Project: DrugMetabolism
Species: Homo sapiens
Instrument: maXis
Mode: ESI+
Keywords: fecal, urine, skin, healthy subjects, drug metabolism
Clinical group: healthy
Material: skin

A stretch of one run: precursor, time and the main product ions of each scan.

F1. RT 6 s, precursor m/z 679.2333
strong (>30%): 337.1051 365.1354 366.1408
medium (5-30%): 338.1016 366.1853 367.1405 369.3703 563.8704
weak (<5%): 115.0402 306.9232 320.1481 342.8491 366.0211 425.8899 471.4163 514.9880 528.9996 542.4080

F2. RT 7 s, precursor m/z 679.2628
strong (>30%): 337.1108 365.1353
medium (5-30%): 338.1085 339.1041 366.1423 367.1411 458.6948
weak (<5%): 274.8879 361.1984 365.0581 368.2439 369.7366 421.7451 473.0201 489.9547 515.0261 550.9147 641.3478

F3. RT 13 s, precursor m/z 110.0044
strong (>30%): 82.0084 86.9878 100.0207 104.9987 110.0040
medium (5-30%): 87.9875 94.9409 96.9822 98.0101
weak (<5%): 94.9568

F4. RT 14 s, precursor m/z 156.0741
strong (>30%): 110.0671 156.0742
medium (5-30%): 112.0477 128.0158 130.0599 146.0275
weak (<5%): 83.0533 95.0545 96.9630 110.0036 135.0251 138.0281

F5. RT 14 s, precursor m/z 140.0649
strong (>30%): 121.0359 140.0652
weak (<5%): 96.0733 114.0860 122.0401 137.0239

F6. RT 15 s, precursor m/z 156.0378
strong (>30%): 110.0673 156.0385
medium (5-30%): 111.0191 120.0228 147.0282 149.0090
weak (<5%): 96.0097 97.0235 99.0408 111.0724 112.0287 114.9673 119.0142 124.0494 128.0141 130.0562 130.9992 135.0331

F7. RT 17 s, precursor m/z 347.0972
strong (>30%): 347.0963
medium (5-30%): 139.0518 151.0906 153.0136 200.1446 231.0813 243.0863 256.9985 327.0648 345.0838
weak (<5%): 115.0311 191.0368 192.0342 193.0321 216.0287 220.0415 230.0745 233.0304

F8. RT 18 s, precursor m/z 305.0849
strong (>30%): 305.0854
medium (5-30%): 214.0581 216.0341 242.0486 259.0572
weak (<5%): 99.0750 115.0322 139.0471 152.0334 157.0411 159.0589 164.9850 166.9763 169.0343 173.0404 198.9592 231.0666 281.0098

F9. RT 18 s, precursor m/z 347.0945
strong (>30%): 347.0931
medium (5-30%): 164.0017 229.0672 231.0824 232.0856 329.0786 345.0761
weak (<5%): 97.0252 164.0456 174.0042 203.0517 212.0171 213.0037 218.0653 228.0719 282.0892 300.0733 327.0650

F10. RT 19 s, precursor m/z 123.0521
strong (>30%): 123.0522
weak (<5%): 100.9897

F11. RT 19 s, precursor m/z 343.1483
strong (>30%): 163.0710
medium (5-30%): 105.0272 129.0499 159.0583 160.0638 164.0715 193.0412 249.0479
weak (<5%): 77.0306 131.0711 134.0435 148.9757 176.9795 206.1017 215.0134 241.9974 272.0657 329.0781

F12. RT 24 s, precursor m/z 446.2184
strong (>30%): 132.0988
medium (5-30%): 86.0907 133.1040 149.0560
weak (<5%): 233.0894 234.0624 237.0742 279.0943 286.0946 290.0627 337.1086 363.1443 385.0403 400.0615

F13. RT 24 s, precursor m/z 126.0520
strong (>30%): 126.0514
medium (5-30%): 81.0260 84.9538 93.0152 99.0373 107.0447

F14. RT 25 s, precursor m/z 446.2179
strong (>30%): 132.0986
medium (5-30%): 86.0903 149.0586 233.0764
weak (<5%): 134.0407 152.0505 204.0928 238.0747 283.0585 285.0566 286.0824 286.9838 315.1395 379.1073 389.1705 413.0548 418.0670 444.3340

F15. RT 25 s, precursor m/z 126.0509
strong (>30%): 126.0517
medium (5-30%): 99.0398 102.9650 114.0223
weak (<5%): 84.9458 98.0546 98.9801

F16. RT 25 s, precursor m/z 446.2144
strong (>30%): 132.0989
medium (5-30%): 86.0913 233.0704 234.0814 284.1176 337.1010
weak (<5%): 133.1004 171.0213 304.9844 312.0628 335.0029 335.0752 405.0056 430.7936 444.2079

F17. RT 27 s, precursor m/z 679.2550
strong (>30%): 337.1082 365.1358 366.1386
medium (5-30%): 207.0202 338.1094 367.1437 391.0600 426.0101 432.9928 445.9738
weak (<5%): 232.0705 255.1353 339.1068 455.3958 461.2416 491.9355 515.1146 517.5552

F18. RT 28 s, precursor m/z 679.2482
strong (>30%): 337.1035 365.1349 366.1380
medium (5-30%): 291.0623 317.9937 338.1073 351.0723 365.1942 390.0262 468.0334
weak (<5%): 302.0060 336.9537 341.0852 367.1365 422.9955 497.2007 555.0239 611.2009

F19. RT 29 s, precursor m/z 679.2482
strong (>30%): 337.1063 365.1376
medium (5-30%): 150.0493 338.1165 366.1372
weak (<5%): 180.0768 313.0426 335.1870 336.9301 339.1891 421.4748 426.0580 431.9605 435.0691 449.0581 451.0286 504.0753 536.5458

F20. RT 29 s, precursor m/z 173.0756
strong (>30%): 173.0762
medium (5-30%): 83.0189 84.9553 87.0433 98.9778 131.9932 135.9909 136.0162 136.0743 149.0181 150.0085 154.9971 155.0275 167.0234

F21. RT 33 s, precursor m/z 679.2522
strong (>30%): 337.1074 365.1335
medium (5-30%): 338.1103 339.1149 365.2008 366.1339 367.1342 387.7386
weak (<5%): 335.1179 343.0477 355.0985 412.4254 492.5138 493.0786 501.5236 543.4579 587.9597 643.0607

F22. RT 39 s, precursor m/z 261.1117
strong (>30%): 261.1101
medium (5-30%): 97.0547 144.1014 145.0444 199.9944 215.0554 218.0361 219.0402 224.0500 233.0686 237.9586 239.0490

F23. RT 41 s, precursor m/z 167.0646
strong (>30%): 120.0763
medium (5-30%): 84.9563 121.0819 125.9842 131.0455
weak (<5%): 103.0465 121.1351

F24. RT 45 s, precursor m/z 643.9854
strong (>30%): 124.9467 252.9969 272.9966 359.9464 381.3455 395.1100 441.0007 444.9628 446.8961 450.9993 455.9589 469.0768 471.3036 474.4874 500.8961 520.3422 548.8897 595.0923

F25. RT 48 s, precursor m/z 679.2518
strong (>30%): 337.1060 365.1353
medium (5-30%): 320.9820 338.1021 366.1414 514.2568
weak (<5%): 227.0511 251.8912 335.1595 361.6594 366.1783 389.4587 412.0734 457.3090 482.8959 487.5383 488.8808 539.9663

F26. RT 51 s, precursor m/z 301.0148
strong (>30%): 221.0587
medium (5-30%): 133.0801 169.0616 181.0446 185.0794 185.2321 186.0883 219.0436 222.0607 223.0573 280.8831 282.9919 301.0153
weak (<5%): 151.0357 153.0530 204.0315 237.0027 298.1783

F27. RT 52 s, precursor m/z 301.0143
strong (>30%): 221.0558
medium (5-30%): 165.0514 185.0742 186.0883 219.0549 222.0637 223.0528 283.0372 301.0129
weak (<5%): 105.0281 139.1080 156.0284 184.0741 187.0938 191.0196 202.1032 204.0312 299.1700

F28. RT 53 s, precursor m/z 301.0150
strong (>30%): 221.0567 223.0565
medium (5-30%): 168.9626 186.0858 204.0297 222.0600 299.1119 301.0160
weak (<5%): 122.1015 137.0202 158.0633 172.0366 185.0772 205.0352 227.0607 259.0082 271.9988 276.8911

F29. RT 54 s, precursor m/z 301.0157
strong (>30%): 221.0583
medium (5-30%): 185.0786 186.0870 222.0618 223.0535 301.0120
weak (<5%): 225.0178 228.0535 233.0080 264.0562

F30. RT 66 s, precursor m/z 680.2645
strong (>30%): 337.1046 365.1373
medium (5-30%): 338.1079 366.1409 367.1414
weak (<5%): 163.0580 387.9234 463.9451 467.0733 488.9939 517.0523 538.4080 598.4350

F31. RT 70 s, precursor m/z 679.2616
strong (>30%): 337.1049 365.1345
medium (5-30%): 338.1122 360.0860 366.1339 367.1568
weak (<5%): 261.1380 341.1113 470.0919 508.1237 510.8354 519.5765 548.5318 620.0211

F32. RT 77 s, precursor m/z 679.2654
strong (>30%): 337.1033 365.1352
medium (5-30%): 338.1032 366.1372 367.1423
weak (<5%): 415.9330 434.0739 465.6925 466.9883 500.0854 504.4060 516.9336 539.0525 549.0746

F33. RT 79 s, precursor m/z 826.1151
strong (>30%): 205.0957 622.0262
medium (5-30%): 188.0621 354.9306 416.8423 428.9597 430.6760 441.6540 557.9037 558.0246 622.1165 623.0229 623.0607 631.8868 659.0064 720.0929 737.2805 765.1079

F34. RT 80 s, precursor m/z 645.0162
strong (>30%): 149.0596 214.8674 223.9676 332.1424 337.0833 337.1063 340.8455 393.0030 404.8473 409.0471 439.1134 447.0268 455.0085 461.0202 477.9909 566.0206 580.6144 602.0203

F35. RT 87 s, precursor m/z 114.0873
strong (>30%): 114.0887
medium (5-30%): 90.9437 91.9499 100.9350

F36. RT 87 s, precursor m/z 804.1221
strong (>30%): 183.0965
medium (5-30%): 181.0864 184.0994 644.0176 645.0109
weak (<5%): 515.9497 541.9175 542.8039 543.8474 551.4906 555.4335 574.4462 646.9305 669.9048

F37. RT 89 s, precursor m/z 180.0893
strong (>30%): 171.0847
medium (5-30%): 125.0531 125.0924 143.1067 166.0577 174.0918 180.0891
weak (<5%): 149.0559 152.9540 155.1060 162.9655

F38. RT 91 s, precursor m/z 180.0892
strong (>30%): 171.0829 180.0882
medium (5-30%): 124.0435 125.0920 136.0769 137.0253 151.8664 157.9669 162.0782 163.0231 166.0176 170.0758 172.0791
weak (<5%): 102.9660 141.0099 163.0663 173.0507

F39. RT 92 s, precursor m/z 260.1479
strong (>30%): 143.1071 180.0905
medium (5-30%): 125.0903 139.0713 158.9704 163.0855 170.9715 170.9894 181.0529 182.0873 198.1219 199.0511 215.0313 219.9355 241.1173 243.0313 245.1962 256.0035

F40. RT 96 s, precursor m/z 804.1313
strong (>30%): 183.0976 184.1015 644.0162
medium (5-30%): 185.1078
weak (<5%): 135.0004 185.0773 267.1541 337.1252 365.1167 396.9384 482.7524 504.9374 511.0717 521.0062 577.1036 625.4716 713.2856 726.6440

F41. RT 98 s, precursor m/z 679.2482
strong (>30%): 337.1042 365.1361 366.1388
medium (5-30%): 163.0786 284.0023 309.6829 315.7253 323.0131 338.0959 367.1417 522.0109 536.1413 560.6635 589.1765
weak (<5%): 273.9946 467.9979 517.0396 635.0792

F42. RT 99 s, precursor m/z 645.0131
strong (>30%): 149.0556 319.0138 337.1068 440.8798 502.0953 542.9905 553.0427 626.0972 645.0147
medium (5-30%): 326.0085 362.0097 401.0332 417.1121 422.9698 488.0356 491.0311 546.9820 560.5166

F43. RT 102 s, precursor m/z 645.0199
strong (>30%): 149.0586 310.8584 337.0967 645.0205
medium (5-30%): 195.0942 223.0139 315.1145 335.2158 342.9175 404.9862 414.9308 437.0139 457.9528 471.1328 531.9625 564.9836 609.3005 642.0881

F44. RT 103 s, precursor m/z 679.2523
strong (>30%): 337.1032 365.1359
medium (5-30%): 338.1015 365.0689 366.1395 367.1465 415.5115
weak (<5%): 338.9710 363.1816 461.3301 466.5401

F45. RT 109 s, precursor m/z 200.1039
strong (>30%): 200.1041
medium (5-30%): 89.0538 94.0669 95.0453 107.0310 107.0829 112.9481 124.9993 128.9485 146.9588 149.0004 155.0655 155.9967 176.0094 176.9768 178.0266
weak (<5%): 181.1293 188.9717

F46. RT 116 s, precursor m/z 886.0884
strong (>30%): 265.0676
medium (5-30%): 261.1094 268.0564 436.9864 445.0224 451.0190 454.1024 461.0462 538.4296 545.0669 593.0706 644.0062 645.0114 677.9864 688.5837 749.5759 792.1194 855.7026

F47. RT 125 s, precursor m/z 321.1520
strong (>30%): 303.1364 306.1152 321.1533
medium (5-30%): 89.0563 123.0377 149.0105 175.0914 196.0716 206.9924 213.0528 220.1091 245.0456 249.0517 257.0443 259.1086 284.1649 304.0937 306.0393

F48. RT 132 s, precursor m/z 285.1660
strong (>30%): 285.1690
medium (5-30%): 97.0242 123.0409 137.0168 170.0458 178.1094 183.0512 208.0945 209.0087 217.0289 219.0675 226.0622 227.0589 241.1048 254.1089 264.0492 267.1528 273.1063

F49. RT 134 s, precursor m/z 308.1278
strong (>30%): 308.1279
medium (5-30%): 215.0683
weak (<5%): 87.0299 103.0800 113.0537 133.0465 145.0534 159.0493 185.0790 187.0727 197.0627 198.0130 200.0405 214.8747 215.0295 216.0684 273.9805 290.1488

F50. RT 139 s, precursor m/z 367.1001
strong (>30%): 365.1365
medium (5-30%): 145.0818 221.0395 243.0981 367.0979
weak (<5%): 202.0942 203.0184 217.0852 219.1006 239.1123 287.0519 300.1027 319.0188 333.1757 361.0914

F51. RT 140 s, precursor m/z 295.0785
strong (>30%): 295.0783
medium (5-30%): 85.0419 121.0674 125.1049 133.0429 160.9894 181.0869 197.0530 203.0693 217.0512 228.1366 240.0393 251.1209 265.1608 285.0799 286.0832 291.0394 293.1301

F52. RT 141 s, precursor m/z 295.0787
strong (>30%): 295.0785
medium (5-30%): 97.0267 114.0243 123.1109 145.0450 151.0368 151.9822 153.0503 171.1233 174.0385 201.1650 203.0747 208.0706 274.0377 275.1266 282.0757 285.0781 293.1859

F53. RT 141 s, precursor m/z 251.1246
strong (>30%): 251.1275
medium (5-30%): 237.0716 239.0578 247.0103
weak (<5%): 135.1148 170.0524 175.0723 188.1216 190.0718 195.0484 206.0696 206.1474 207.0748 209.0532 224.9949 248.7405

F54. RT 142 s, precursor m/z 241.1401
strong (>30%): 241.1400
medium (5-30%): 83.0476 126.0534 153.0905 153.1467 171.1191 196.1093 197.1338 198.1018 223.1410
weak (<5%): 131.9409 132.0986 132.8269 169.0490 190.0472 198.9712 212.0873 225.1430

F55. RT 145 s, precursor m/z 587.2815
strong (>30%): 271.0309 305.1363
medium (5-30%): 156.0115 268.0766 272.0389 273.0153 302.1401 306.1406 337.1075 365.1334 373.1185 412.1299 421.0951 569.2019
weak (<5%): 158.1302 328.1430 337.0325 405.1370

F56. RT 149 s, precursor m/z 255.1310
strong (>30%): 195.0976
medium (5-30%): 83.0093 97.0610 107.0449 111.0772 171.0342 180.0665 186.1412 189.0468 193.1468 196.1025 216.0530 219.1401 222.0414 231.0435 239.1504 248.1099 255.1324

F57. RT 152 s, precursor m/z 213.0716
strong (>30%): 163.0721 167.0690 195.1015 213.0714
medium (5-30%): 83.0528 101.0536 107.0437 134.0670 135.0774 152.1424 168.0752 178.0544 180.0444 189.0400 193.0502 195.1378 196.1365 202.0541

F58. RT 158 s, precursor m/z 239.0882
strong (>30%): 239.0881
medium (5-30%): 120.0692 163.0755 185.0189 192.0996 208.0627 218.2547 230.0601
weak (<5%): 93.0286 137.0572 147.0772 165.0844 167.0111 179.9978 181.1199 194.1812 205.1574 215.0657

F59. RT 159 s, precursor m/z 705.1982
strong (>30%): 283.1505 285.0198
medium (5-30%): 156.0082 209.1545 249.1102 267.1186 281.1343 286.0241 287.0173 443.1686 468.1720
weak (<5%): 251.1235 279.1386 284.1501 365.1344 468.6790

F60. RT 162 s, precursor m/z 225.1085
strong (>30%): 225.1081
medium (5-30%): 125.0909 127.1067 139.1103 151.1117 174.0284 176.0474 189.1275 191.1426 192.0426 193.0496 194.0622 203.0638 204.0740 207.0816 209.1567 212.0652 215.0689

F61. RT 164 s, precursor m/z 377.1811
strong (>30%): 103.0338 127.0352
medium (5-30%): 85.0228 99.0405 128.0384 145.0462 187.0583 253.0704 271.0815 275.1469
weak (<5%): 81.0286 109.0227 149.0554 313.1115 377.1848

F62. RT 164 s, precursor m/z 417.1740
strong (>30%): 417.1727
medium (5-30%): 167.0673 173.0573 205.0843 217.0849 235.0927 355.1732 383.1454
weak (<5%): 181.0475 183.0663 204.0644 218.0875 219.1016 265.1086 316.1264 330.1062 401.1648 415.2177

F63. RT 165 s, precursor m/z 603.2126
strong (>30%): 313.1429 314.1441 331.1207 603.2056
medium (5-30%): 181.0460 197.0758 198.0854 251.0997 293.1442 295.1383 305.1209 315.2069 319.1272 337.1132 440.1426 476.0745 512.2125 601.2938

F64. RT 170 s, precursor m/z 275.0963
strong (>30%): 107.0460 169.0432 257.0953
medium (5-30%): 108.0507 149.0559 165.0369 170.0666 193.0492 196.0173 221.1235 228.1973 229.0991 231.0711 239.0730 247.0736 247.1086 256.0868 258.1057

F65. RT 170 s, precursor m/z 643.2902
strong (>30%): 211.0739 293.1165 297.1486 311.1275 329.1383
medium (5-30%): 212.0770 225.0898 251.1059 253.0851 269.1173 275.1062 279.1373 280.1400 294.1209 298.1510 312.1304 330.1412
weak (<5%): 237.0893

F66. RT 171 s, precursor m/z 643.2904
strong (>30%): 211.0739 311.1276 329.1380
medium (5-30%): 212.0771 225.0894 251.1056 253.0850 269.1170 279.1370 293.1170 297.1479 312.1308 330.1422
weak (<5%): 275.1060 294.1199 298.1516

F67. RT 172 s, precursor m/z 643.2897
strong (>30%): 211.0738 311.1276 329.1379
medium (5-30%): 212.0767 253.0849 269.1168 277.1215 279.1377 293.1165 295.1326 297.1479 312.1302 313.1415 330.1412
weak (<5%): 225.0896 251.1062 294.1205 298.1514

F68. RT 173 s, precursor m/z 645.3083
strong (>30%): 211.0728 277.1219 295.1320 297.1480 311.1276 313.1429 329.1378
medium (5-30%): 212.0775 251.1019 253.0860 278.1249 279.1373 293.1179 296.1353 312.1312 314.1470 330.1439 331.1512

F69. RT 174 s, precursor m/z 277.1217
strong (>30%): 232.1797
medium (5-30%): 120.0375 138.0531 150.1234 188.1403 211.0731 225.0860 233.1844 237.0825 259.0996 277.1224
weak (<5%): 81.0610 131.0456 170.0923 177.0078 205.1652 212.0769 261.1295

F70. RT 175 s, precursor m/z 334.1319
strong (>30%): 334.1309
medium (5-30%): 149.0552 186.0578 199.0703 211.0735 253.1170 279.1395 309.0839 316.1225 325.1262
weak (<5%): 81.0643 133.0577 159.0774 177.0593 280.1373 297.1529 304.1115 332.2101

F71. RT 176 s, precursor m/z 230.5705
strong (>30%): 105.0287 178.9992 197.0116
medium (5-30%): 106.0304 145.0137 149.0572 150.0614 160.9866 163.0260 181.0375 207.0527 215.0238 225.0647
weak (<5%): 81.0272 212.1011

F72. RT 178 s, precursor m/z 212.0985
strong (>30%): 105.0290 149.0566
medium (5-30%): 150.0604

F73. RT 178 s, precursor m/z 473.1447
strong (>30%): 331.0820 441.1212
medium (5-30%): 139.0370 153.0532 185.0788 193.0488 233.0770 259.0575 260.0657 261.1090 263.1217 301.0683 305.0972 332.0873 335.1135 381.1033 409.0954 442.1262

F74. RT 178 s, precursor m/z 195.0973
strong (>30%): 195.0974
medium (5-30%): 95.0424 108.0855 133.0499 133.1006 135.0390 145.0160 149.0939 151.1092 172.9700 179.0331
weak (<5%): 163.0739
